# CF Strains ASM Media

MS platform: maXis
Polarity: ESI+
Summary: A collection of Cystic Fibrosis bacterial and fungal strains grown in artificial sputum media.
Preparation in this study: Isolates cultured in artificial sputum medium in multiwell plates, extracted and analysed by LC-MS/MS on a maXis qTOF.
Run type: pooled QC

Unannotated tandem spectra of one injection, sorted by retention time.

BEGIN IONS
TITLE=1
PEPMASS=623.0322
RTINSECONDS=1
125.9901 9
268.9885 6
309.9487 6
331.9494 9
353.9509 12
373.9715 6
393.9710 15
413.9714 11
415.9688 12
416.9766 7
455.9834 11
457.9847 7
475.9950 27
477.9889 27
540.0049 100
541.0064 11
558.0125 39
623.0336 66
END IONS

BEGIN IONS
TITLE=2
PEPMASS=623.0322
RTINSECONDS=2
269.9322 11
289.9411 10
331.9558 15
333.9461 9
351.9633 9
353.9597 8
393.9707 17
413.9737 13
415.9751 10
455.9883 17
475.9948 36
477.9869 47
478.9846 10
540.0067 100
540.0697 8
541.0049 15
558.0194 25
623.0319 91
END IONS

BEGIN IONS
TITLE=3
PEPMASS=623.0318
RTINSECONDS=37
125.9896 6
248.9742 7
269.9374 11
331.9536 9
351.9602 6
353.9594 7
393.9742 18
395.9661 12
415.9724 11
455.9863 18
457.9778 7
475.9913 18
476.0468 6
477.9891 26
540.0063 77
541.0066 14
558.0173 21
623.0319 100
END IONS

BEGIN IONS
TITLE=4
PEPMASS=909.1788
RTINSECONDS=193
228.0183 17
301.0725 59
302.0862 16
318.0566 16
323.0512 15
389.0422 19
438.1348 15
595.1136 47
596.1284 14
596.5739 15
597.1182 20
613.1298 100
614.1362 38
631.1047 36
631.1427 57
632.1428 23
653.1446 15
678.0854 14
END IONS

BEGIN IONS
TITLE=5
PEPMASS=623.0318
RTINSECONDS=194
289.9442 13
329.9527 16
331.9547 12
351.9637 15
352.9455 12
393.9701 18
395.9659 15
413.9770 12
416.9672 10
455.9891 16
457.9799 10
475.9966 23
477.9911 27
519.9939 11
540.0070 70
558.0181 35
559.0190 12
623.0350 100
END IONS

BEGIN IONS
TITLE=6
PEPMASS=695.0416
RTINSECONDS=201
92.0487 13
156.0112 20
271.0320 100
272.0333 22
272.0663 12
273.0237 18
273.7411 13
279.1017 13
293.0143 11
326.9843 12
401.1166 11
404.8156 12
578.9990 57
581.0433 13
595.5204 14
597.0096 43
598.0173 24
619.1315 11
END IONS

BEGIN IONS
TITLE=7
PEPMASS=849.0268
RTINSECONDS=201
156.0110 20
271.0356 13
293.0156 60
295.0099 18
308.9865 100
314.9959 33
315.9998 13
344.9981 22
480.5214 16
578.9957 14
580.9898 15
597.0270 21
598.0372 17
623.0104 14
682.9487 15
695.8926 14
743.0038 13
808.1301 13
END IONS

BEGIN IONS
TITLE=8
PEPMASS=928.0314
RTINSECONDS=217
306.8586 11
307.0026 100
308.0040 13
309.0033 18
310.9918 12
328.9851 9
330.9815 10
417.0009 10
606.9896 20
607.9846 13
610.9634 12
624.9939 30
625.9902 10
626.9872 20
628.0137 13
714.8939 11
924.0263 13
925.0038 12
END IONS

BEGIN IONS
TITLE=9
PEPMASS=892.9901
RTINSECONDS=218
156.0116 18
285.0210 100
285.0526 16
287.0196 41
306.9997 56
308.9998 21
328.9848 47
377.0033 22
606.9806 20
608.9783 19
611.0023 22
624.9951 74
625.0577 16
625.9891 33
626.9888 44
628.9716 21
631.1642 22
646.9776 27
END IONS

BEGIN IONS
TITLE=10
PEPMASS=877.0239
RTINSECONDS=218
156.0101 3
285.0201 4
287.0144 4
307.0023 100
308.0058 13
308.9994 37
310.0016 4
325.0103 4
609.0099 3
611.0208 3
626.9867 3
END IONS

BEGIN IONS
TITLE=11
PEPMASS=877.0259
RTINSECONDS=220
197.1175 7
224.1326 7
240.0535 7
241.0185 6
285.0216 10
287.0165 10
306.2805 7
307.0023 100
308.0044 21
308.9991 39
309.9943 6
310.9969 6
325.0247 11
327.0023 8
416.0228 7
492.9542 6
589.0476 7
628.9836 7
END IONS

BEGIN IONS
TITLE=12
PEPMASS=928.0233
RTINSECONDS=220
60.9611 5
286.0253 6
307.0025 100
308.0092 15
309.0009 37
325.0169 5
328.9843 7
361.0301 6
566.9034 5
624.9915 14
643.2070 5
644.0079 15
645.0181 7
745.1406 7
922.0322 12
923.0107 16
923.1785 5
924.0100 6
END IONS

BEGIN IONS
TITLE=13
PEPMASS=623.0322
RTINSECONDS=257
269.9325 13
289.9453 9
290.9260 13
311.0755 12
334.9394 10
351.9539 10
393.9694 31
413.9778 10
415.9724 26
455.9862 17
475.9952 22
477.0024 9
477.9878 32
538.0188 9
540.0074 90
541.0056 28
558.0113 32
623.0306 100
END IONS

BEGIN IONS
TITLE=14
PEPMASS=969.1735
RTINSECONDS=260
289.1432 8
310.3748 11
311.0812 34
312.0782 9
333.0639 23
333.1236 11
354.9707 9
355.0426 55
558.1100 10
623.0203 9
627.9570 11
659.1043 100
660.1005 40
661.0993 28
662.7828 10
664.6777 10
677.1584 9
681.0792 14
END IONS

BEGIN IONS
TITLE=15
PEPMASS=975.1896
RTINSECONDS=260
311.0795 3
333.0631 15
334.0661 2
354.9070 3
355.0454 100
356.0454 19
356.1003 3
357.0423 6
358.0487 3
413.0117 2
661.0981 4
665.1138 6
682.0786 3
END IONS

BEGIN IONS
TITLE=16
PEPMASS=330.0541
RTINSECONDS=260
84.9567 36
101.0189 45
108.0420 34
140.9941 35
141.0200 29
156.0764 100
180.0069 48
223.0565 29
230.8907 30
236.0419 33
244.1175 36
267.1541 36
288.0289 32
306.0609 38
310.1087 30
311.0772 71
311.1352 47
312.0756 38
END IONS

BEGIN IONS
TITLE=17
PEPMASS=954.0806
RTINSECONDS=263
300.8915 11
312.3288 10
333.0627 100
334.0653 28
334.1042 10
335.0634 9
336.1165 9
355.0448 12
356.0339 9
365.0753 11
387.0651 8
448.9649 8
560.8285 8
623.0208 8
720.6347 10
724.8564 9
730.7554 8
812.8675 9
END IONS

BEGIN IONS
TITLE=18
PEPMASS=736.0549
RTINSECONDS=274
99.0388 10
115.0330 15
202.0404 14
316.9336 7
377.0253 7
505.8947 8
506.9504 10
519.9042 8
536.9802 10
554.9406 8
568.7933 9
576.9767 10
600.9028 8
602.8633 8
643.0606 9
644.0126 100
645.0026 12
716.0154 10
END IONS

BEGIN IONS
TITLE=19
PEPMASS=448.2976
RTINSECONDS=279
131.0007 35
139.0722 30
164.9317 26
184.9882 27
188.9648 28
219.8852 34
229.9250 28
256.0145 26
269.0483 27
291.3071 28
313.9395 27
314.8947 26
321.2155 31
355.0605 27
389.2578 30
415.0217 29
431.5227 42
448.2957 100
END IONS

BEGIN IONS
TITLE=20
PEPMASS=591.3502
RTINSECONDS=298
105.0667 3
117.0689 4
151.0040 4
179.0873 3
191.0855 4
205.0972 3
233.1311 17
278.1911 100
278.2927 2
279.1944 28
280.1948 2
281.0095 2
END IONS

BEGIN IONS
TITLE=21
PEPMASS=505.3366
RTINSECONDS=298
189.0470 9
207.0612 8
220.9302 7
234.8434 6
279.0255 6
280.9980 12
296.8562 9
298.8571 7
303.1162 9
307.0809 7
333.0114 7
340.9003 11
341.2417 8
348.9557 8
382.0793 5
416.2664 10
448.3375 6
505.3358 100
END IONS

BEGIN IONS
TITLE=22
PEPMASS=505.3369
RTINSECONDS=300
110.0681 16
133.9651 17
205.0808 14
250.9700 17
251.7611 11
278.1929 17
287.9380 12
314.9903 14
318.8582 14
322.2107 12
328.9610 12
332.9570 15
373.8824 12
389.2779 16
397.0030 12
416.0920 17
465.3574 11
505.3333 100
END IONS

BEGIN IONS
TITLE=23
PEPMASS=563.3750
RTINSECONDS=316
114.0280 9
135.0092 8
164.9827 7
187.0188 7
222.9347 7
288.9370 8
288.9606 6
322.8672 6
334.9145 8
345.8689 6
352.9473 9
386.8105 6
394.8824 7
416.8339 7
422.9070 8
452.8730 6
542.1743 6
563.3767 100
END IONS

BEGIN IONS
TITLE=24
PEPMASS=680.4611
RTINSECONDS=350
100.9931 37
117.0903 57
142.9507 36
165.0187 37
274.9366 40
315.0081 46
439.8925 49
471.1473 46
492.8930 48
517.0982 42
554.7771 47
560.5792 46
576.1896 41
587.2646 47
603.9380 38
617.2294 39
641.0866 36
680.4620 100
END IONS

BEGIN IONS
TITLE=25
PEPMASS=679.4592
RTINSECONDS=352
175.0359 10
176.1343 8
219.2051 10
269.9591 8
294.9388 9
309.1785 8
336.1176 13
391.2296 10
398.8945 8
456.7696 11
513.6819 10
537.5379 8
555.8356 9
570.0363 10
588.7297 9
597.1714 11
622.0190 8
679.4601 100
END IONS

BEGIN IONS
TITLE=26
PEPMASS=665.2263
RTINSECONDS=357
73.0592 8
173.1290 8
221.1842 9
336.1205 60
337.1046 8
337.1338 14
338.1236 14
339.3016 8
351.8504 9
352.0952 100
353.0928 37
365.0902 7
389.0658 10
408.0617 9
443.9621 8
590.9789 9
622.0134 8
627.0158 9
END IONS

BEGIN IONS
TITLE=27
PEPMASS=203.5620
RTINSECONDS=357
85.0080 43
105.9876 29
115.0492 42
117.0558 54
119.0493 39
134.9330 34
170.9022 45
178.8885 30
184.1111 100
184.9098 40
185.1153 25
196.1096 54
197.1175 43
200.1095 18
END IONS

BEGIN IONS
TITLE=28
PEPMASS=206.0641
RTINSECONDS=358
115.0364 35
130.9997 60
132.8812 14
155.0712 33
167.0909 29
184.1099 100
185.1099 39
185.8083 32
193.1218 23
200.1010 19
END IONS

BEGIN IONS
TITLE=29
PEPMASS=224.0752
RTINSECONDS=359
61.0854 41
112.9883 32
113.9636 91
116.0023 29
119.0473 43
131.0067 49
136.9520 31
149.0060 41
153.1416 50
164.9856 40
179.0602 45
184.1147 100
184.1378 43
185.1129 35
207.0298 36
212.1030 92
213.1216 35
215.0809 38
END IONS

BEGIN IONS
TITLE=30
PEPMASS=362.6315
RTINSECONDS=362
131.0021 13
167.0216 17
184.1099 27
185.1236 15
212.1095 13
240.0635 14
268.0959 100
269.1028 24
276.0885 41
295.1060 20
297.9678 14
298.1325 12
306.0894 18
314.0922 13
328.0638 17
333.1239 15
352.1341 16
353.1046 14
END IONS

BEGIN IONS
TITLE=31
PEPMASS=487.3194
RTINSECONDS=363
241.0341 8
278.0966 8
288.8191 10
295.0687 9
314.0856 17
319.0818 8
328.1011 28
333.1109 54
333.8317 8
336.1214 14
340.1158 12
342.1187 100
361.1359 9
369.9110 8
391.0841 8
398.0874 9
432.1966 9
487.3248 18
END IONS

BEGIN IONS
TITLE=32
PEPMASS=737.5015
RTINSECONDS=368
115.0396 6
115.0769 6
117.0902 7
175.1330 6
184.0758 8
217.1466 6
231.0809 7
241.9977 7
315.0676 7
336.1307 7
344.1226 6
395.1748 6
561.0021 5
564.5766 7
588.3674 6
644.0109 12
645.0125 6
737.4996 100
END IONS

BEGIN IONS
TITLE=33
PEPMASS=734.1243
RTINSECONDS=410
116.0879 23
184.0757 20
240.0044 17
242.1835 17
288.9306 20
293.9769 15
345.1784 15
478.2934 22
481.7296 16
575.0496 15
584.1182 16
617.5552 17
641.7258 22
644.0081 100
645.0106 16
657.0897 15
715.0373 15
731.5923 17
END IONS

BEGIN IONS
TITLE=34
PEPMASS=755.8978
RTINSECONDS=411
84.0777 26
93.9562 12
111.0547 11
124.1589 13
129.1046 13
171.0742 12
176.0419 14
184.0748 100
231.1144 11
244.0925 13
245.1531 11
248.1007 12
265.1016 13
275.2102 14
287.1695 12
316.1097 12
664.0639 12
715.0532 12
END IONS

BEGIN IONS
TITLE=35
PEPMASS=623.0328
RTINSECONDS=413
287.9509 12
289.9376 12
290.9258 12
331.9544 36
351.9569 12
393.9707 23
415.9836 17
455.9898 24
457.9857 15
476.0009 17
477.9855 56
540.0055 83
540.0723 18
541.0117 36
558.0157 51
559.0221 16
602.0246 14
623.0320 100
END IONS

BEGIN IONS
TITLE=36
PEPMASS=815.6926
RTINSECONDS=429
125.0042 10
167.0215 14
184.0724 100
197.0729 9
264.2703 13
338.8551 12
339.2760 13
356.0164 13
477.9279 10
510.9010 14
526.9942 12
573.1011 9
576.5229 10
673.6249 10
675.6154 17
752.5872 9
813.6921 10
815.6860 9
END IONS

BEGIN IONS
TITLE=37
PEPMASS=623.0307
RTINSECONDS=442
248.9845 11
289.9467 14
291.9420 17
292.9156 12
311.9514 9
393.9720 32
395.9643 28
415.9717 11
455.9918 12
457.9851 12
475.9907 23
477.9913 39
478.9849 12
540.0041 69
541.0076 15
558.0128 37
602.0181 10
623.0306 100
END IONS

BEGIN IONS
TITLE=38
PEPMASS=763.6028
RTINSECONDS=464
86.1003 9
107.8645 7
118.8890 10
175.0938 10
184.0731 100
185.0766 21
186.0746 15
326.7800 8
339.2912 6
374.7481 7
400.0430 8
415.1683 8
480.3174 7
500.9668 7
548.5909 7
576.5304 7
591.5419 6
759.5847 7
END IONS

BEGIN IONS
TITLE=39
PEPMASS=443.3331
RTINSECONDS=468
109.0320 7
109.0984 10
137.0683 8
165.0340 7
169.0987 8
178.1663 10
227.0648 9
240.0260 7
265.1761 9
276.8285 6
334.8350 6
341.2014 6
343.0177 11
373.0566 5
399.2361 6
409.2717 6
441.3073 7
443.3342 100
END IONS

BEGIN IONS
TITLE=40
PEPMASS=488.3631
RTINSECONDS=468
111.0422 27
164.9166 20
187.0544 21
216.9770 27
264.2673 29
272.9297 28
319.0251 28
325.1326 20
334.8387 25
338.8445 27
359.2798 25
371.1509 20
389.2310 23
391.2572 22
393.1232 27
453.2673 25
485.1695 25
488.3576 100
END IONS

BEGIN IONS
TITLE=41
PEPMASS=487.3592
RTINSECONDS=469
127.0507 8
150.1012 5
206.9497 7
216.8687 10
223.1251 7
242.2919 7
264.2770 8
270.9301 5
286.8631 6
293.8372 6
325.1541 8
333.8391 8
348.9075 11
367.0798 5
382.0833 8
435.7539 7
485.3665 6
487.3598 100
END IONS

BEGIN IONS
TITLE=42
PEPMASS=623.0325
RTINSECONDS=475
246.9116 10
269.9366 11
289.9449 9
311.9435 8
393.9702 13
413.9727 8
415.9752 17
455.9893 34
475.9967 28
477.9886 47
478.9730 10
495.9972 13
540.0043 68
541.0008 18
558.0197 21
602.0535 10
620.3691 11
623.0319 100
END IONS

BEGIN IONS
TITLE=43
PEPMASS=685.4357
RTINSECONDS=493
109.0984 13
111.1197 12
265.7786 10
272.1945 9
326.1334 14
339.1153 12
354.3160 11
369.3531 11
513.2766 11
533.3522 10
547.4692 11
586.9659 10
622.0290 12
643.9990 10
664.4683 12
665.0167 12
667.3615 12
685.4363 100
END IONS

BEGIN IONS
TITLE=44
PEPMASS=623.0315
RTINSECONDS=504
199.1266 9
264.2689 12
331.0084 13
331.9589 13
373.9747 8
374.0328 8
413.9786 11
415.9683 18
438.4925 7
455.9877 13
476.0013 17
477.9892 51
540.0059 100
540.9991 19
542.0129 9
558.0162 22
565.2386 8
623.0313 70
END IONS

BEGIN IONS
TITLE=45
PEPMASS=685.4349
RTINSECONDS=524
82.9423 9
123.0385 7
155.0961 8
158.9646 7
184.0771 7
300.2954 6
302.1411 6
328.8782 7
355.1584 8
373.1910 6
424.3887 8
457.2754 6
465.3489 7
496.2628 11
520.4999 8
543.5229 9
563.6284 8
685.4399 100
END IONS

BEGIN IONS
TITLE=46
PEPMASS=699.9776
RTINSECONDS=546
103.0411 7
117.0906 6
124.9944 7
157.1178 7
175.1348 11
184.0725 100
185.0804 7
186.1261 8
193.1967 7
215.1217 8
266.1644 7
267.2650 7
273.1826 9
389.2428 6
578.6114 7
603.5296 9
696.4338 7
699.9731 8
END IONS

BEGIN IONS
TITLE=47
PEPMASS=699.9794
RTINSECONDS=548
117.0913 15
118.0948 9
133.0853 9
175.1336 14
184.0727 100
186.1205 19
192.1013 8
206.1326 8
247.2335 7
300.8123 10
314.1971 8
389.2487 16
519.2294 8
532.9805 9
563.5223 16
602.3854 10
603.5252 13
605.5566 22
END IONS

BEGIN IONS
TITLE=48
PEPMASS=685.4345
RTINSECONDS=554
59.0854 5
108.0938 6
139.0772 6
151.1459 5
157.1204 4
175.1308 5
184.0733 5
200.8614 5
203.1385 4
207.0357 4
209.1692 4
239.1862 5
344.8502 5
569.4344 4
619.3702 4
648.4515 4
682.4775 5
685.4333 100
END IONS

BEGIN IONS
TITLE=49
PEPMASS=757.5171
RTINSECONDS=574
86.8786 4
146.9786 3
175.1337 3
184.0721 100
185.0791 5
186.1228 5
187.1277 3
204.0799 3
215.1472 6
233.1720 5
264.2607 3
279.2679 3
310.2209 4
331.2405 3
487.4443 3
661.5956 3
754.5830 3
755.6046 4
END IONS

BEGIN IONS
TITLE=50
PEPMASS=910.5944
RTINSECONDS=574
120.9657 15
162.0751 49
239.2374 15
242.2824 18
283.0130 15
305.9840 52
306.0442 19
306.9782 19
311.2619 17
575.5063 100
576.5063 43
577.5144 61
578.5301 22
578.6539 19
579.5239 21
632.5889 15
685.4293 15
741.5461 15
END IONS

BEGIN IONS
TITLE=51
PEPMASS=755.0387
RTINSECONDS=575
117.0892 28
118.0958 9
175.1357 14
184.0720 100
186.1231 17
215.1447 16
233.1744 11
244.1628 10
261.1614 8
291.2140 11
311.2058 10
329.2569 9
331.7251 10
371.2850 8
558.5549 8
614.5409 9
685.3361 19
752.5530 10
END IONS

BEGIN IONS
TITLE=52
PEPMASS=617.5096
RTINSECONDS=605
221.9861 23
224.9756 22
225.1068 30
254.9153 29
264.2670 22
268.9995 27
305.2238 25
311.9553 23
338.3028 22
371.0394 23
395.9696 22
415.9944 34
435.3717 22
477.9951 40
540.0062 100
558.0191 52
574.2342 31
617.5095 69
END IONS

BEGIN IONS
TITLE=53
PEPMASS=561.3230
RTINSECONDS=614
99.0250 10
120.9768 10
199.1380 10
264.2661 10
281.2961 19
282.2812 100
282.3370 13
299.3047 10
309.2906 11
309.3249 44
310.3101 63
311.3110 10
363.1676 10
377.2188 11
559.3793 52
559.5158 12
559.5357 27
561.3253 34
END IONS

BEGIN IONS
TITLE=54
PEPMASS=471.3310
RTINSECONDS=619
142.1602 17
183.1490 15
201.8625 16
231.2081 15
251.0456 14
265.1080 13
287.8166 12
301.2191 15
301.8025 10
318.7943 12
336.8092 12
379.3681 13
427.2599 10
427.3010 14
429.3577 16
469.3094 25
469.4055 13
471.3295 100
END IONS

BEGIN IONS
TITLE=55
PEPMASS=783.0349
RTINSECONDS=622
87.0432 60
145.0841 27
157.1210 34
184.0730 76
200.1203 86
201.1248 20
203.1257 100
204.1354 29
229.1417 38
233.1743 70
257.1644 19
258.1605 20
261.1670 27
279.1750 20
291.2227 22
617.5107 56
765.4783 27
780.5428 39
END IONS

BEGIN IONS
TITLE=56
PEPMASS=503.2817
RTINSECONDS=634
157.1004 10
175.1543 9
191.0394 10
202.1678 11
246.1564 11
250.2464 9
383.2695 10
397.1062 12
399.2332 19
418.8297 12
457.2817 15
458.2240 10
458.2727 16
458.3389 9
459.2756 9
478.3545 10
500.5152 8
503.2881 100
END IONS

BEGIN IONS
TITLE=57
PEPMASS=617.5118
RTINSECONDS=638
101.0770 38
145.9947 28
264.2648 66
266.9888 26
268.9901 30
283.2586 29
296.9428 32
313.2711 66
393.9671 100
436.9623 26
455.9839 28
477.9860 45
494.0721 27
558.0104 50
614.6000 34
615.5663 50
615.6156 28
617.5078 89
END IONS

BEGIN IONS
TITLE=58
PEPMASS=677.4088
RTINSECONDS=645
82.9416 13
105.0690 13
117.1016 14
123.0365 15
125.1312 12
136.0557 12
203.1273 18
225.1462 17
252.2633 19
262.2584 18
264.2581 13
269.3068 12
365.1368 12
378.3010 14
388.3419 12
582.4918 13
675.4543 14
677.4092 100
END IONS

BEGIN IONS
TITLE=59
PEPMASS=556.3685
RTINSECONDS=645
97.0921 69
117.0539 73
123.1247 78
175.0967 81
252.2349 76
256.2667 81
264.2691 100
265.2734 69
266.2914 76
270.2808 72
283.2724 93
286.2458 88
298.3087 84
309.2805 80
333.2845 72
545.3884 68
553.3716 99
553.8279 68
END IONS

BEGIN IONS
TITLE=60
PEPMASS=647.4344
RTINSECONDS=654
145.8360 16
194.8689 14
250.2507 13
252.2698 25
262.2535 24
264.2679 100
265.2717 30
280.2685 16
281.1978 14
282.2769 21
365.3599 13
366.3827 14
430.3839 15
457.2706 13
588.5329 13
628.6047 13
632.7781 14
647.4287 26
END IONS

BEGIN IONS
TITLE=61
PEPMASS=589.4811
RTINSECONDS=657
81.0684 13
86.9583 16
95.0830 21
133.0968 16
137.1335 15
153.8263 13
231.1478 15
264.2657 33
307.1060 15
333.2402 15
389.4076 17
427.1575 21
443.3347 14
501.2560 15
557.9985 15
563.3738 14
587.5489 100
589.4797 23
END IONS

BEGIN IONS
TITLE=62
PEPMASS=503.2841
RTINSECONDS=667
145.0954 17
182.8884 17
213.0741 14
295.1848 13
325.1148 11
342.2966 11
349.1900 11
399.2309 22
408.2872 14
418.1669 11
427.4247 11
457.2736 35
458.2794 12
459.2264 12
500.4168 13
501.3390 12
501.3985 29
503.2818 100
END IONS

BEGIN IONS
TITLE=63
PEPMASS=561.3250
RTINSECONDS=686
129.9872 12
133.0854 10
139.1077 14
237.2227 14
261.2162 10
269.1924 11
276.2271 10
282.2800 10
309.8154 15
310.3141 11
327.8771 10
493.3966 12
516.3104 13
558.3652 12
558.5812 13
559.3770 39
559.5171 84
561.3294 100
END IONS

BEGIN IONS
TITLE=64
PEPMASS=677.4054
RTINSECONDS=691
97.0958 12
249.1655 11
292.2905 11
310.3188 14
381.2751 13
383.3305 11
439.2002 11
476.4385 15
500.2100 12
538.5870 10
562.5146 11
613.9637 11
615.5261 11
616.5671 12
617.3527 12
666.7755 13
675.4565 12
677.4008 100
END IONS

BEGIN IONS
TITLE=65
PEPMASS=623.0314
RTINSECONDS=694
136.9681 19
264.2649 31
266.2711 19
282.2778 20
351.9612 18
352.9326 19
393.9640 19
415.9648 21
454.8807 19
455.9780 22
475.9901 35
477.9908 55
540.0012 100
558.0270 21
591.7815 19
619.3750 22
620.3758 22
623.0281 41
END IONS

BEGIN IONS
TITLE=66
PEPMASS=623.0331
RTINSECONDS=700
186.1256 32
311.9455 27
331.9510 29
392.0477 26
393.9572 27
413.9821 36
415.9784 24
422.4619 28
457.9822 33
470.9701 24
475.9922 30
477.9951 30
540.0068 100
551.9757 24
558.0171 42
602.5705 26
620.3721 45
623.0283 87
END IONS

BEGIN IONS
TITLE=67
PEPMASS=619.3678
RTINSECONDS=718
91.0028 25
148.9421 26
264.2705 26
331.9601 38
333.9626 24
379.0276 29
381.7259 28
392.2448 23
413.9889 54
415.9741 31
455.9799 39
475.9994 31
477.9872 37
478.9913 23
540.0096 73
558.0240 40
600.9958 25
619.3643 100
END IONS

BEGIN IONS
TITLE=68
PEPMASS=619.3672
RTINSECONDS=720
148.0021 22
183.0628 31
240.2722 23
248.9051 22
264.2655 19
292.9244 23
353.9506 20
412.1718 25
415.9660 27
432.9445 22
455.9712 23
476.0961 20
477.9818 55
540.0101 53
558.0190 20
561.3331 20
574.3601 27
619.3640 100
END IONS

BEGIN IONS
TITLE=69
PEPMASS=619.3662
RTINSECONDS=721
82.0289 34
90.9744 32
130.9727 31
162.0447 36
281.0551 28
291.9352 30
292.9182 28
293.2755 30
328.9578 31
362.9936 28
415.9749 38
455.9718 29
466.3147 28
477.9866 62
540.0068 96
558.0156 69
616.5881 33
619.3619 100
END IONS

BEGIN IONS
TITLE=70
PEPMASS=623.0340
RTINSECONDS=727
81.9804 32
117.9785 32
189.9614 34
331.9538 66
393.9679 38
471.0102 40
475.9917 71
477.9862 56
540.0065 100
558.0197 53
558.0530 36
558.1451 39
587.3862 34
619.3700 61
619.4401 33
621.3862 50
621.4929 37
623.0353 92
END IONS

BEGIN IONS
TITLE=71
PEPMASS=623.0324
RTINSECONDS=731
233.1835 37
248.9770 41
272.9433 37
274.9371 40
303.9550 39
340.3543 42
413.9844 58
455.9915 48
475.9893 40
477.9950 63
478.9728 68
540.0120 99
541.0031 36
558.0090 64
619.3652 76
619.3781 37
620.3796 37
623.0282 100
END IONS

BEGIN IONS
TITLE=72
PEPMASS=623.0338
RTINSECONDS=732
143.9960 26
185.9631 26
191.9608 25
264.2683 25
289.9527 28
313.2078 28
345.2265 27
365.9723 24
419.1836 25
455.9991 42
459.0157 24
477.9853 31
540.0103 74
558.0120 25
574.3635 24
620.3563 24
621.3621 32
623.0257 100
END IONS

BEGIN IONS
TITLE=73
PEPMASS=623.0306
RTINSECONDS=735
182.0828 21
244.1211 20
246.9931 23
264.2675 25
280.2791 20
290.9821 25
308.0370 19
331.0088 20
351.9567 19
379.0550 21
455.9872 32
477.9867 25
540.0065 100
541.0160 22
558.0131 35
619.3391 19
619.5928 33
623.0239 64
END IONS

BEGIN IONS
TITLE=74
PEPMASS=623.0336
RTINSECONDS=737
90.9783 46
197.0817 35
213.1700 39
309.9520 64
334.9337 42
340.3578 38
413.9707 38
455.9793 48
476.9952 39
477.9863 72
479.0117 38
540.0141 36
540.9963 49
608.1570 37
619.3594 100
620.3684 49
621.3646 64
621.5292 38
END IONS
